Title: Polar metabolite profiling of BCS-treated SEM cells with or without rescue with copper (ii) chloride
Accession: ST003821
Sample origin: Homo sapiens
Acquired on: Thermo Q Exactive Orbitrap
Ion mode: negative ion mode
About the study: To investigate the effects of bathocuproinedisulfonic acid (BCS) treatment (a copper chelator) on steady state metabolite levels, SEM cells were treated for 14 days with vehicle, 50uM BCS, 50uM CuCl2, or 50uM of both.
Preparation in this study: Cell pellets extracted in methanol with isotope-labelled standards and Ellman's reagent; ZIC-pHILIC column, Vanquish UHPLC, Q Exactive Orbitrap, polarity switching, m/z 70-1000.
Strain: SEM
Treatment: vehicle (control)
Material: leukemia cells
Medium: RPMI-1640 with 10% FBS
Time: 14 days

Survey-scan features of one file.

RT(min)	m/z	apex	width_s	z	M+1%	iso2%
2.76	305.031	1.8e6	15	1	15	-
2.76	241.035	6.1e5	18	1	12	-
2.76	98.025	2.1e5	45	-	-	-
2.78	364.061	4.9e5	27	1	21	3
2.78	261.040	2.2e5	18	-	-	-
2.78	389.986	1.8e5	18	1	8	-
2.78	109.029	2.4e5	12	-	-	-
2.78	126.905	1.9e5	18	-	-	-
2.78	233.972	1.0e5	8	-	-	-
2.81	101.061	1.1e6	36	-	-	-
2.81	549.950	3.5e5	24	1	28	-
2.81	194.046	2.7e5	18	-	-	-
2.81	284.024	1.3e5	15	-	-	-
2.83	297.062	2.4e5	17	1	7	-
2.83	413.942	1.7e5	18	1	24	12
2.83	247.046	1.0e5	17	-	-	-
2.83	209.009	3.4e5	15	-	-	-
2.83	335.041	3.3e5	17	-	-	-
2.83	186.023	2.5e5	17	-	-	-
2.83	149.998	2.2e5	49	-	-	-
2.83	148.041	1.4e5	15	-	-	-
2.83	306.968	1.3e5	23	-	-	-
2.83	141.056	1.0e5	38	-	-	-
2.85	429.022	1.9e5	14	-	-	-
2.86	153.067	2.7e5	24	-	-	-
2.86	339.036	1.4e5	13	-	-	-
2.86	194.997	1.4e5	9	-	-	-
2.86	197.046	1.3e5	23	-	-	-
2.88	211.025	1.7e6	11	1	10	-
2.88	128.035	4.8e5	101	-	-	-
2.88	149.024	4.4e5	18	-	-	-
2.88	123.056	3.4e5	29	-	-	-
2.88	137.036	3.2e5	50	-	-	-
2.88	167.035	2.9e5	20	-	-	-
2.88	197.009	2.5e5	30	-	-	-
2.88	109.041	2.0e5	14	-	-	-
2.88	192.013	2.0e5	28	-	-	-
2.88	263.056	1.7e5	10	-	-	-
2.88	105.019	1.3e5	21	-	-	-
2.88	173.039	1.2e5	14	-	-	-
2.88	153.979	1.1e5	23	-	-	-
2.88	207.030	9.9e4	26	-	-	-
2.91	222.982	1.2e6	44	-	-	-
2.91	407.002	1.1e6	28	1	20	8
2.91	190.054	1.1e6	14	-	-	-
2.91	102.002	8.4e5	9	-	-	-
2.91	132.012	7.7e5	9	-	-	-
2.91	178.051	4.7e5	15	-	-	-
2.91	209.057	4.3e5	34	-	-	-
2.91	195.041	3.2e5	15	-	-	-
2.91	181.062	2.3e5	20	-	-	-
2.91	435.014	2.0e5	9	1	27	-
2.91	185.009	1.3e5	12	-	-	-
2.91	165.031	1.2e5	30	-	-	-
2.91	125.024	1.1e5	44	-	-	-
2.91	348.978	1.0e5	9	-	-	-
2.91	170.995	9.7e4	17	-	-	-
2.91	94.030	9.7e4	6	-	-	-
2.91	225.052	9.7e4	15	-	-	-
2.93	353.049	1.1e6	11	1	25	5
2.93	211.073	6.2e5	11	1	17	-
2.93	415.007	4.7e5	10	1	24	9
2.93	182.046	2.8e5	20	-	-	-
2.93	169.026	2.3e5	11	-	-	-
2.93	113.024	2.1e5	24	-	-	-
2.93	371.017	1.5e5	14	1	13	-
2.93	164.072	1.1e5	17	-	-	-
2.95	409.151	1.3e5	11	1	15	-
2.96	165.019	1.1e6	43	-	-	-
2.96	100.040	5.5e5	9	-	-	-
2.96	87.009	5.1e5	15	-	-	-
2.96	192.067	4.8e5	35	-	-	-
2.96	172.958	4.5e5	52	-	-	-
2.96	366.970	2.9e5	29	-	-	-
2.96	255.051	2.2e5	23	-	-	-
2.96	204.034	2.1e5	21	-	-	-
2.96	116.035	2.0e5	11	-	-	-
2.96	133.087	2.0e5	18	-	-	-
2.96	154.947	1.8e5	52	-	-	-
2.96	232.925	1.6e5	4	-	-	-
2.96	127.040	1.6e5	49	-	-	-
2.96	325.057	1.5e5	20	-	-	-
2.96	442.932	1.4e5	27	-	-	-
2.96	113.036	1.4e5	12	-	-	-
2.96	166.051	1.1e5	23	-	-	-
2.96	257.067	1.1e5	27	-	-	-
2.96	186.114	1.0e5	15	-	-	-
2.98	183.012	2.3e5	72	-	-	-
2.98	141.019	2.1e5	28	-	-	-
2.98	199.983	2.1e5	30	-	-	-
2.98	179.046	1.2e5	38	-	-	-
3.01	147.020	2.7e5	64	-	-	-
3.01	173.046	1.1e5	30	-	-	-
3.01	166.023	9.8e4	24	-	-	-
3.03	166.054	1.7e6	58	-	-	-
3.03	120.999	4.8e5	58	-	-	-
3.03	446.971	3.5e5	40	-	-	-
3.03	313.057	2.2e5	27	-	-	-
3.03	161.989	1.8e5	47	-	-	-
3.03	428.012	1.8e5	33	-	-	-
